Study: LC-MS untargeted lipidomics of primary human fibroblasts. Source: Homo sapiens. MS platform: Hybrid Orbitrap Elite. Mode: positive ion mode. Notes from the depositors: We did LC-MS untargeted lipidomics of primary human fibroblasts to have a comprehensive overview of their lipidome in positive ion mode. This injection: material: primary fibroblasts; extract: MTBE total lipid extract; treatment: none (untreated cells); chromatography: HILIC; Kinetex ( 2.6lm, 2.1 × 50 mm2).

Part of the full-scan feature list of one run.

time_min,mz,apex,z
2.64,626.427,5.8e3,-
2.64,279.232,5.5e3,-
2.64,354.312,5.2e3,-
2.65,442.389,1.0e4,-
2.65,568.457,6.6e3,-
2.65,654.458,6.5e3,-
2.65,500.431,6.3e3,-
2.65,825.774,5.7e3,-
2.65,341.269,5.5e3,-
2.65,599.435,4.8e3,-
2.65,262.144,4.6e3,-
2.65,480.426,4.1e3,-
2.67,231.067,1.6e4,-
2.67,220.206,1.2e4,-
2.67,353.251,1.0e4,-
2.67,678.479,8.6e3,-
2.67,600.447,7.1e3,-
2.67,487.382,6.4e3,-
2.67,340.212,6.1e3,-
2.67,546.364,5.9e3,-
2.67,252.997,5.3e3,-
2.67,526.446,4.9e3,-
2.67,656.473,4.7e3,-
2.67,383.279,4.5e3,-
2.67,299.258,4.5e3,-
2.68,444.368,1.5e4,-
2.68,586.395,6.3e3,-
2.68,309.242,6.3e3,-
2.68,267.195,5.8e3,-
2.68,838.786,5.6e3,-
2.68,672.432,4.5e3,-
2.68,288.217,3.8e3,-
2.68,571.403,3.3e3,-
2.69,212.118,1.4e4,-
2.69,514.410,1.4e4,-
2.69,388.306,1.0e4,-
2.69,388.269,6.8e3,-
2.69,528.410,6.5e3,-
2.69,357.264,5.9e3,-
2.69,389.345,5.9e3,-
